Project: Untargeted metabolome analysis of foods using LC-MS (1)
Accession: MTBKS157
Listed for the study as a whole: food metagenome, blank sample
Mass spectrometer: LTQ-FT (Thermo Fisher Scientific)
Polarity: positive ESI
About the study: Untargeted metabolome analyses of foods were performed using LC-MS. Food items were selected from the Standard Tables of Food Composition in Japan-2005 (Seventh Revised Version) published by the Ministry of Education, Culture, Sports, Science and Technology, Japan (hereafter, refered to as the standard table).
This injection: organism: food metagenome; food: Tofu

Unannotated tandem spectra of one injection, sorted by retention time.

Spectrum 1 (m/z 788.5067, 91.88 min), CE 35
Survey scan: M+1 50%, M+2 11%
(419.002 6)
(488.667 5)
(514.374 4)
(577.625 5)
(612.606 5)
(629.634 9)
(630.495 20)
(632.383 6)
(648.101 16)
(655.499 31)
(673.314 42)
(721.681 4)
(725.587 6)
(734.733 7)
(735.450 5)
(753.300 63)
(770.343 29)
(771.426 100)

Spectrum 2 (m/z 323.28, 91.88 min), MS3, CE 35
(154.985 12)
(156.986 7)
(169.051 52)
(170.655 11)
(171.376 9)
(175.335 7)
(181.136 14)
(182.939 44)
(197.060 18)
(217.089 9)
(225.185 10)
(245.375 29)
(247.301 20)
(265.290 11)
(279.376 10)
(287.105 11)
(295.326 33)
(305.381 100)

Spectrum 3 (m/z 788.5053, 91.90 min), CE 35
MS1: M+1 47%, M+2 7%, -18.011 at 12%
(451.065 13)
(547.583 8)
(563.689 26)
(612.284 16)
(630.003 15)
(647.664 5)
(655.174 60)
(669.506 20)
(672.489 43)
(673.486 22)
(701.685 17)
(710.318 11)
(752.201 5)
(753.569 16)
(770.502 80)
(771.502 100)

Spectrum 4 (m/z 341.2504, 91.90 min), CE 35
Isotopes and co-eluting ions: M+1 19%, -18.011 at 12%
(173.068 5)
(201.137 4)
(295.330 6)
(305.163 7)
(323.314 100)

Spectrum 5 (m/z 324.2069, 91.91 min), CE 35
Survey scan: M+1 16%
(212.103 4)
(268.180 100)

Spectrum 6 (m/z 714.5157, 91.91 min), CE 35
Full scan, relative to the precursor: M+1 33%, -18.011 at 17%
(411.413 26)
(416.296 37)
(446.507 24)
(462.095 39)
(486.712 25)
(487.352 36)
(512.385 24)
(519.170 45)
(561.833 27)
(573.488 24)
(601.146 53)
(624.413 35)
(631.921 23)
(658.424 30)
(665.516 25)
(679.264 64)
(695.719 100)
(696.556 63)

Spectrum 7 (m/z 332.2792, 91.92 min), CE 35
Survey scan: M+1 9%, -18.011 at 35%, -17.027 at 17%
(132.929 15)
(142.925 9)
(170.999 17)
(197.230 7)
(209.089 8)
(213.010 12)
(221.282 32)
(227.186 46)
(228.976 12)
(261.140 11)
(265.168 8)
(283.146 7)
(291.061 16)
(297.237 33)
(301.095 9)
(304.146 10)
(314.124 73)
(315.099 100)

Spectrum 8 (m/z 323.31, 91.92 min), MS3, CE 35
(105.230 9)
(130.905 7)
(151.053 13)
(154.992 12)
(168.978 33)
(183.038 33)
(197.282 20)
(206.122 6)
(225.268 15)
(227.300 7)
(245.383 7)
(247.270 24)
(269.426 6)
(279.551 7)
(295.187 11)
(303.249 6)
(305.177 100)
(305.844 6)

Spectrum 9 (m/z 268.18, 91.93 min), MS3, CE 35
(212.060 100)
(252.178 9)

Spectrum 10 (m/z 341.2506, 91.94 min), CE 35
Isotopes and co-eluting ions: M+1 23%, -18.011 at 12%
(169.073 4)
(247.169 5)
(305.317 6)
(323.342 100)

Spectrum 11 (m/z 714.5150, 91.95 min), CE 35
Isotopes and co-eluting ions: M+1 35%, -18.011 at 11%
(369.969 18)
(402.923 23)
(409.425 21)
(451.411 17)
(499.307 20)
(521.060 17)
(525.628 25)
(565.636 15)
(591.647 38)
(625.628 26)
(629.456 16)
(647.642 21)
(651.191 17)
(661.587 29)
(675.490 17)
(682.436 22)
(696.231 100)
(697.256 80)

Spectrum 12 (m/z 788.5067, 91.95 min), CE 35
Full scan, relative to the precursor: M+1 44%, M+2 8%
(545.582 7)
(603.432 8)
(604.820 9)
(611.633 19)
(630.436 25)
(631.286 13)
(653.190 14)
(654.756 35)
(655.584 24)
(670.884 8)
(672.390 18)
(673.272 20)
(735.804 22)
(752.698 13)
(753.421 76)
(757.495 7)
(770.239 50)
(771.441 100)

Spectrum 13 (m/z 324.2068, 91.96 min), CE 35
(268.126 100)

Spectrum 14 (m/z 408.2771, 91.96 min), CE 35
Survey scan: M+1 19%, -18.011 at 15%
(149.044 14)
(156.926 16)
(169.812 14)
(227.092 13)
(262.067 18)
(282.975 17)
(286.899 94)
(313.316 18)
(328.825 14)
(334.200 22)
(343.354 16)
(355.335 56)
(359.113 100)
(362.358 16)
(367.200 26)
(372.803 71)
(376.958 40)
(391.276 62)

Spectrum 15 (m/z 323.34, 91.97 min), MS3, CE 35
(117.080 10)
(125.035 19)
(157.062 21)
(169.126 100)
(170.912 15)
(179.109 11)
(183.156 22)
(209.154 46)
(211.110 30)
(223.133 27)
(245.335 42)
(287.184 27)
(305.400 40)

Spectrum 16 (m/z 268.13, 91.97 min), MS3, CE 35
(212.161 100)

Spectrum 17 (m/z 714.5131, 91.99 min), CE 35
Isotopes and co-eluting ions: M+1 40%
(268.239 25)
(413.411 27)
(450.414 27)
(511.499 21)
(519.499 16)
(529.781 16)
(598.356 16)
(620.133 27)
(661.659 50)
(665.349 100)
(668.232 29)
(669.588 22)
(670.416 15)
(674.852 36)
(676.265 22)
(678.385 75)
(696.293 18)
(697.437 17)

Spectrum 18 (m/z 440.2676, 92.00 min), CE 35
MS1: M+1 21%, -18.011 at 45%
(141.116 38)
(162.968 13)
(199.024 10)
(230.030 7)
(267.314 22)
(277.220 35)
(293.033 17)
(339.244 8)
(353.104 23)
(386.789 9)
(390.970 34)
(394.084 22)
(404.162 21)
(404.964 43)
(412.850 93)
(418.944 18)
(421.471 43)
(422.132 100)

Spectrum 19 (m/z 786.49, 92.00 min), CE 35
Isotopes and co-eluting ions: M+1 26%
(505.534 8)
(609.536 5)
(627.363 13)
(628.276 16)
(645.407 15)
(646.246 6)
(656.339 5)
(668.429 23)
(686.601 6)
(709.737 6)
(725.575 6)
(750.464 37)
(768.436 100)

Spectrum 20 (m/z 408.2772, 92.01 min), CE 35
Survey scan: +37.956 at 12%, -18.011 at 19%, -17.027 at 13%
(145.096 6)
(174.986 6)
(183.130 8)
(245.266 7)
(265.028 17)
(281.277 10)
(287.029 29)
(305.246 13)
(324.111 8)
(336.091 6)
(341.146 40)
(354.992 6)
(359.239 10)
(377.395 11)
(385.722 11)
(390.192 100)
(391.180 17)
(403.260 11)

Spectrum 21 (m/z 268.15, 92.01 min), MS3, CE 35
(212.117 100)
(252.080 9)

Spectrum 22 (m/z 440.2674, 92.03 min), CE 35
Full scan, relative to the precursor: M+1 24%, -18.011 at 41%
(130.976 24)
(135.123 20)
(155.084 17)
(183.058 17)
(185.144 45)
(281.227 23)
(295.127 23)
(333.125 16)
(355.304 15)
(366.177 23)
(387.155 47)
(395.867 33)
(403.309 23)
(404.752 100)
(409.280 19)
(421.762 71)
(422.408 83)
(423.386 41)

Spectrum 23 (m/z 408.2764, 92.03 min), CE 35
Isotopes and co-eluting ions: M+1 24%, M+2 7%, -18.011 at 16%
(166.921 14)
(179.207 13)
(183.040 15)
(191.106 33)
(215.119 14)
(223.188 16)
(265.271 16)
(269.079 22)
(287.066 57)
(341.329 15)
(355.433 22)
(359.302 27)
(362.417 15)
(363.260 14)
(370.376 18)
(377.016 34)
(390.208 100)
(391.019 87)

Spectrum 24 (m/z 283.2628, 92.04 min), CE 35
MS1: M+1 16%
(100.981 5)
(109.086 4)
(123.082 5)
(135.092 13)
(136.963 4)
(148.960 13)
(163.036 6)
(164.950 6)
(224.963 16)
(239.299 6)
(247.266 28)
(265.149 100)

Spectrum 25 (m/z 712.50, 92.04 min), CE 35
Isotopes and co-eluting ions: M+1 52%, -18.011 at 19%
(346.027 38)
(351.422 27)
(398.367 24)
(431.174 29)
(489.522 47)
(527.698 29)
(541.273 21)
(545.621 41)
(559.591 29)
(592.217 22)
(626.979 33)
(633.470 25)
(641.574 59)
(659.340 24)
(676.372 45)
(677.520 36)
(693.485 75)
(694.682 100)

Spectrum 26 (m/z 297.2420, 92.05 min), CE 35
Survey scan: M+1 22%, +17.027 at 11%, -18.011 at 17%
(238.209 5)
(280.107 100)
(281.134 8)

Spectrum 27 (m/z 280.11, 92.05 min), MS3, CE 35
(109.278 5)
(119.183 6)
(122.857 5)
(148.202 7)
(164.388 7)
(165.265 8)
(166.199 30)
(170.099 10)
(181.159 12)
(182.269 5)
(192.211 5)
(204.248 5)
(222.281 13)
(233.316 5)
(238.431 13)
(244.251 42)
(252.173 12)
(262.284 100)

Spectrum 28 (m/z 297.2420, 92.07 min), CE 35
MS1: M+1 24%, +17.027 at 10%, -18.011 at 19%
(239.138 4)
(279.181 100)

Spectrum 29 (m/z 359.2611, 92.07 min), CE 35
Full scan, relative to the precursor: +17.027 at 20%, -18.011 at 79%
(265.291 12)
(341.257 100)

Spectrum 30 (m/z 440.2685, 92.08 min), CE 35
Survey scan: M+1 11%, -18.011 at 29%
(139.134 25)
(143.177 16)
(147.047 33)
(187.112 32)
(215.091 22)
(349.070 15)
(353.236 75)
(391.219 8)
(395.357 35)
(397.251 33)
(403.777 31)
(422.301 100)

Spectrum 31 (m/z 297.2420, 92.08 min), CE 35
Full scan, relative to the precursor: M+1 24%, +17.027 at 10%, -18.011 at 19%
(240.255 6)
(262.240 11)
(280.117 100)
(281.222 9)

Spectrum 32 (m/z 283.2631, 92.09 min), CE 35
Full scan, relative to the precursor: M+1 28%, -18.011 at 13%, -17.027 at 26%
(100.940 7)
(135.110 9)
(165.012 6)
(206.798 5)
(224.988 13)
(239.295 9)
(241.271 4)
(241.991 5)
(247.291 43)
(265.217 100)

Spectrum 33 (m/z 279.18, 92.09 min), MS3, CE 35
(94.926 7)
(134.964 6)
(149.005 5)
(151.064 6)
(163.186 8)
(165.073 13)
(169.089 7)
(173.099 7)
(191.052 5)
(203.160 4)
(209.141 4)
(221.234 16)
(233.104 6)
(237.147 6)
(243.255 49)
(261.232 100)

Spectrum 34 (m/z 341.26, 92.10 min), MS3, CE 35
(121.024 52)
(135.094 18)
(144.938 18)
(149.074 23)
(158.828 66)
(161.080 9)
(173.027 50)
(179.169 8)
(185.122 9)
(187.200 14)
(199.348 9)
(215.227 9)
(233.093 45)
(235.451 26)
(247.419 75)
(251.320 100)
(299.378 13)
(323.402 85)

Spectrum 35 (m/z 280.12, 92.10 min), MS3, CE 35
(136.945 6)
(144.925 10)
(147.070 4)
(150.203 5)
(162.936 5)
(166.030 11)
(170.098 9)
(175.924 7)
(176.987 6)
(182.234 8)
(204.199 7)
(210.268 9)
(222.186 8)
(234.296 5)
(238.063 6)
(244.301 47)
(252.152 5)
(262.312 100)

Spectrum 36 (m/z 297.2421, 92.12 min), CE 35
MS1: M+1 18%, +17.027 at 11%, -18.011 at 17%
(239.223 4)
(261.301 4)
(279.167 100)

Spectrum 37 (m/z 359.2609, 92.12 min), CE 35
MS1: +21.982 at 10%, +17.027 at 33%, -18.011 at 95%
(251.201 36)
(341.274 100)

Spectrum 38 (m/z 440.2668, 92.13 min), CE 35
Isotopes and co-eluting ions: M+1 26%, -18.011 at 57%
(191.115 54)
(193.172 33)
(199.156 52)
(241.100 28)
(244.992 37)
(295.092 37)
(369.744 37)
(386.935 55)
(399.099 40)
(409.480 29)
(421.482 100)
(422.267 98)
(431.309 65)

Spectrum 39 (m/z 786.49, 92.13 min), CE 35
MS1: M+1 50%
(504.822 5)
(545.332 8)
(627.457 42)
(628.484 6)
(645.613 29)
(668.567 40)
(704.583 6)
(707.154 5)
(750.391 13)
(768.330 100)

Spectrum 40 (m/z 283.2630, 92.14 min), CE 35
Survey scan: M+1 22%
(135.116 5)
(149.048 5)
(181.025 4)
(225.040 12)
(247.166 29)
(265.213 100)

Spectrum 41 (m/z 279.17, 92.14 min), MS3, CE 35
(95.016 6)
(137.099 9)
(145.224 11)
(147.080 16)
(161.045 5)
(163.100 5)
(165.043 29)
(182.987 10)
(187.091 6)
(195.159 10)
(203.248 6)
(209.044 7)
(221.165 11)
(233.258 12)
(237.386 7)
(243.292 25)
(251.470 5)
(261.263 100)

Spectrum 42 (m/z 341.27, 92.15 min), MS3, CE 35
(122.932 8)
(133.108 11)
(134.962 14)
(145.083 11)
(149.262 17)
(151.080 24)
(158.935 28)
(160.874 15)
(162.992 14)
(172.902 18)
(186.978 12)
(192.972 11)
(233.205 21)
(235.190 11)
(251.247 100)
(257.005 22)
(285.066 12)
(323.446 45)

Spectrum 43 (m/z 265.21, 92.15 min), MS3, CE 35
(83.213 39)
(93.130 9)
(94.905 27)
(124.726 10)
(140.966 9)
(145.216 12)
(147.047 10)
(149.246 8)
(165.092 13)
(179.969 9)
(191.117 12)
(193.309 7)
(195.230 10)
(203.284 7)
(205.033 7)
(209.259 7)
(247.295 100)
(250.031 8)

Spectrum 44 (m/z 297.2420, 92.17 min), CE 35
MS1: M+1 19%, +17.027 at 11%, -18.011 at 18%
(261.296 5)
(279.198 100)

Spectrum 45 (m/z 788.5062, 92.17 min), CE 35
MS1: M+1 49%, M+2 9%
(491.485 7)
(611.487 11)
(614.329 8)
(628.596 6)
(629.543 19)
(632.081 11)
(654.597 8)
(734.599 16)
(752.258 42)
(769.304 9)
(770.394 100)

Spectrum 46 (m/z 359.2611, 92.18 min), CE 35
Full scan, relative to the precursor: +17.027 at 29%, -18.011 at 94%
(247.254 5)
(251.315 42)
(341.291 100)

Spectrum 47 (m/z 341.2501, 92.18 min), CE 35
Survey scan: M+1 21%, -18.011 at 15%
(249.271 6)
(301.184 6)
(307.254 6)
(325.372 100)

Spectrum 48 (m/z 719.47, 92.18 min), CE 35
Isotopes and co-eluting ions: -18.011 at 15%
(350.980 27)
(353.358 52)
(367.176 17)
(389.121 17)
(407.275 25)
(409.145 42)
(423.297 16)
(564.497 12)
(571.074 12)
(589.813 40)
(604.464 25)
(605.428 66)
(619.474 77)
(621.651 16)
(672.845 21)
(691.515 28)
(700.802 46)
(701.581 100)

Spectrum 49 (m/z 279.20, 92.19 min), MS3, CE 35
(95.062 5)
(108.951 5)
(136.900 5)
(147.088 9)
(148.997 6)
(163.104 18)
(165.012 19)
(169.175 9)
(181.107 6)
(183.098 5)
(187.188 7)
(203.210 5)
(221.105 21)
(233.240 13)
(237.204 12)
(243.289 49)
(251.234 8)
(261.271 100)

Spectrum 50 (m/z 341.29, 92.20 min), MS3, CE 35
(119.729 7)
(121.126 30)
(132.906 14)
(135.147 6)
(149.086 10)
(159.163 17)
(163.205 63)
(172.803 29)
(182.968 10)
(187.290 19)
(205.113 17)
(221.682 24)
(227.230 7)
(233.239 59)
(247.325 100)
(251.368 87)
(271.487 19)
(323.440 53)

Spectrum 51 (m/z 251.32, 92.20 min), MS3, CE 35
(76.877 25)
(82.917 13)
(93.120 47)
(94.874 67)
(96.959 100)
(121.210 15)
(125.006 27)
(149.221 36)
(154.804 19)
(156.790 16)
(162.828 22)
(164.138 26)
(165.326 36)
(176.846 13)
(181.133 22)
(195.045 42)
(233.504 16)

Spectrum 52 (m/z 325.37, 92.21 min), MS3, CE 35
(130.889 5)
(181.054 5)
(185.177 10)
(186.991 5)
(199.343 5)
(205.370 4)
(207.253 6)
(220.907 5)
(247.058 10)
(270.945 5)
(307.244 100)

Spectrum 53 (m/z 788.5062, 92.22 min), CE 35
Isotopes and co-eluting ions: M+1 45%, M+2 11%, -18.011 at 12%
(545.923 7)
(603.628 5)
(611.517 11)
(614.607 25)
(627.581 5)
(628.855 10)
(630.254 6)
(632.474 23)
(647.345 8)
(654.580 8)
(670.140 5)
(672.508 25)
(683.636 4)
(734.334 32)
(752.452 100)
(769.823 15)
(770.480 81)
(771.303 13)

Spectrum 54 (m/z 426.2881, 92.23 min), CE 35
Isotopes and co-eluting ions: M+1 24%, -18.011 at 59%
(146.078 11)
(209.155 13)
(217.201 22)
(261.891 10)
(336.121 21)
(338.867 22)
(354.239 13)
(363.415 8)
(366.320 8)
(381.129 4)
(390.819 16)
(396.174 8)
(398.063 20)
(408.222 100)

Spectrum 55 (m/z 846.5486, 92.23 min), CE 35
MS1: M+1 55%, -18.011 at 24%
(385.193 13)
(428.171 9)
(602.597 31)
(606.468 74)
(617.557 6)
(685.590 20)
(688.605 30)
(698.481 10)
(700.360 14)
(706.401 75)
(714.509 17)
(728.568 100)
(732.489 8)
(746.491 39)
(802.548 31)
(810.393 65)
(827.625 27)
(828.392 100)

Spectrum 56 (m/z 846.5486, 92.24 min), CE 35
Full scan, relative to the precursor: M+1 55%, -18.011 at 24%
(416.867 4)
(533.026 8)
(552.135 5)
(690.421 20)
(708.538 7)
(727.167 5)
(730.403 41)
(743.191 4)
(747.439 5)
(748.453 9)
(794.695 5)
(811.906 10)
(812.533 32)
(829.285 5)
(830.560 100)
(831.542 20)

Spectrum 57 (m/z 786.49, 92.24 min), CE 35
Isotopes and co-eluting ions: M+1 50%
(545.419 6)
(559.452 6)
(627.325 25)
(628.345 13)
(645.553 16)
(668.578 32)
(723.366 4)
(750.574 31)
(768.415 100)

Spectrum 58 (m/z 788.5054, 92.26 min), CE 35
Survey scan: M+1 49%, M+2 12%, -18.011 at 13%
(491.431 9)
(547.298 7)
(611.348 12)
(614.483 36)
(628.257 7)
(629.529 34)
(630.623 10)
(632.219 29)
(632.845 6)
(647.485 20)
(654.540 24)
(672.376 19)
(726.625 8)
(729.564 8)
(734.635 13)
(752.400 74)
(769.867 30)
(770.484 100)

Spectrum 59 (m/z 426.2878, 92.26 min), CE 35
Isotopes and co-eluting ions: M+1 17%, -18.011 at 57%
(186.970 10)
(196.159 9)
(225.116 22)
(245.279 12)
(263.237 38)
(267.247 16)
(281.268 14)
(305.915 19)
(349.192 11)
(354.154 44)
(368.135 35)
(370.061 16)
(382.366 13)
(390.766 56)
(407.402 30)
(408.077 95)
(409.225 100)
(416.942 17)

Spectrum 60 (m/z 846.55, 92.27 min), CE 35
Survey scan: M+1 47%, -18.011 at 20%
(282.136 10)
(460.221 21)
(519.276 11)
(552.403 22)
(625.087 12)
(646.424 40)
(674.170 13)
(701.768 10)
(706.667 23)
(710.594 11)
(723.016 10)
(726.439 10)
(728.363 19)
(746.378 44)
(760.536 18)
(810.611 22)
(828.558 100)
(829.331 17)
